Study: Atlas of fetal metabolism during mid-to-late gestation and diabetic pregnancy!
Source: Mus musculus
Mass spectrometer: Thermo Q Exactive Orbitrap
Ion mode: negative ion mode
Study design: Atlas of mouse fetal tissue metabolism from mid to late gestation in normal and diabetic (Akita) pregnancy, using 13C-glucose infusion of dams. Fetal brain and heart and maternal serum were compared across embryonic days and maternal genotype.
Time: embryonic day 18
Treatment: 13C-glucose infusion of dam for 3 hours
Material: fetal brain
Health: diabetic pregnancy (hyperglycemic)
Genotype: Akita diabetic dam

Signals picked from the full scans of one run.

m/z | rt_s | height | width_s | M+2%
585.0938 | 596 | 3.0e4 | 16 | -
156.0289 | 596 | 2.7e4 | 23 | -
243.0624 | 596 | 2.6e4 | 26 | -
406.1819 | 596 | 2.6e4 | 16 | -
408.0891 | 596 | 2.4e4 | 23 | -
149.0078 | 596 | 2.3e4 | 19 | -
332.0206 | 596 | 2.2e4 | 16 | -
226.0347 | 596 | 2.2e4 | 16 | -
401.0813 | 596 | 2.1e4 | 16 | -
114.0183 | 596 | 1.5e4 | 16 | -
643.1167 | 596 | 1.4e4 | 13 | -
629.2732 | 596 | 1.4e4 | 13 | -
423.0414 | 599 | 1.4e5 | 20 | -
187.9945 | 599 | 6.4e4 | 33 | -
347.0464 | 599 | 6.3e4 | 20 | -
521.0192 | 599 | 4.2e4 | 16 | -
341.0384 | 599 | 3.3e4 | 20 | -
423.0287 | 599 | 3.3e4 | 16 | -
263.0412 | 599 | 3.1e4 | 39 | -
303.1580 | 599 | 2.7e4 | 16 | -
184.9512 | 599 | 2.6e4 | 62 | -
185.0287 | 599 | 2.5e4 | 26 | -
381.0601 | 599 | 2.5e4 | 23 | -
393.0784 | 599 | 1.9e4 | 23 | -
485.0337 | 599 | 1.8e4 | 13 | -
439.0053 | 599 | 1.6e4 | 16 | -
365.0446 | 599 | 1.5e4 | 16 | -
381.0213 | 599 | 1.4e4 | 13 | -
288.0831 | 602 | 6.8e4 | 19 | -
201.1347 | 602 | 6.3e4 | 26 | -
593.1570 | 602 | 5.7e4 | 16 | -
211.9955 | 602 | 3.4e4 | 23 | -
330.0221 | 602 | 3.1e4 | 19 | -
182.9798 | 602 | 1.9e4 | 91 | -
423.9923 | 602 | 1.8e4 | 13 | -
144.0289 | 602 | 1.6e4 | 13 | -
361.0176 | 602 | 1.5e4 | 16 | -
198.9168 | 602 | 1.4e4 | 13 | -
168.9800 | 606 | 6.6e4 | 20 | -
387.0442 | 606 | 3.3e4 | 13 | -
182.9463 | 606 | 2.5e4 | 125 | -
182.9763 | 606 | 2.1e4 | 172 | -
196.9278 | 606 | 1.7e4 | 39 | -
182.8969 | 609 | 1.1e5 | 56 | -
271.0566 | 609 | 1.0e5 | 20 | -
744.0823 | 609 | 6.8e4 | 19 | -
267.0380 | 609 | 4.1e4 | 19 | -
505.0759 | 609 | 3.9e4 | 20 | -
184.8932 | 609 | 3.9e4 | 209 | -
371.5373 | 609 | 3.6e4 | 19 | -
338.0655 | 609 | 3.0e4 | 17 | -
546.0738 | 609 | 2.8e4 | 16 | -
94.9545 | 609 | 2.2e4 | 128 | -
380.0144 | 609 | 2.1e4 | 23 | -
172.0240 | 609 | 1.7e4 | 46 | -
356.3864 | 612 | 6.7e4 | 19 | -
569.5504 | 612 | 5.9e4 | 16 | -
298.0230 | 612 | 5.5e4 | 29 | -
610.7410 | 612 | 4.6e4 | 16 | -
853.2092 | 612 | 2.2e4 | 13 | -
580.5403 | 612 | 2.2e4 | 20 | -
70.3479 | 612 | 2.1e4 | 13 | -
618.5373 | 612 | 1.8e4 | 20 | -
677.0902 | 612 | 1.4e4 | 16 | -
353.0037 | 616 | 2.3e5 | 20 | -
306.0664 | 616 | 1.4e5 | 16 | -
667.0631 | 616 | 1.3e5 | 20 | 49
649.0937 | 616 | 9.0e4 | 23 | 21
259.0124 | 616 | 7.6e4 | 33 | -
254.9810 | 616 | 6.7e4 | 20 | -
318.0933 | 616 | 5.8e4 | 20 | -
918.2199 | 616 | 5.4e4 | 13 | -
622.1274 | 616 | 4.9e4 | 16 | -
623.1262 | 616 | 4.6e4 | 13 | -
293.5335 | 616 | 4.3e4 | 16 | -
822.2309 | 616 | 4.1e4 | 16 | -
175.9975 | 616 | 3.9e4 | 16 | -
333.0279 | 616 | 3.9e4 | 13 | -
630.1169 | 616 | 3.4e4 | 16 | -
633.6195 | 616 | 3.0e4 | 13 | -
152.7870 | 616 | 2.7e4 | 16 | -
184.9520 | 616 | 2.6e4 | 98 | -
210.0328 | 616 | 2.3e4 | 33 | -
152.5333 | 616 | 1.9e4 | 33 | -
752.1621 | 616 | 1.9e4 | 16 | -
329.0274 | 616 | 1.9e4 | 13 | -
304.0605 | 616 | 1.4e4 | 16 | -
731.1001 | 619 | 1.4e5 | 26 | 12
200.9853 | 619 | 1.3e5 | 26 | -
655.1090 | 619 | 8.2e4 | 23 | -
610.1115 | 619 | 7.8e4 | 16 | -
183.0271 | 619 | 7.8e4 | 23 | -
210.9714 | 619 | 5.9e4 | 20 | -
611.1842 | 619 | 4.8e4 | 13 | -
275.0878 | 619 | 3.7e4 | 13 | -
610.9769 | 619 | 3.6e4 | 16 | -
641.1073 | 619 | 3.6e4 | 16 | -
682.1080 | 619 | 3.3e4 | 20 | -
747.0687 | 619 | 2.6e4 | 26 | -
671.0766 | 619 | 2.5e4 | 20 | -
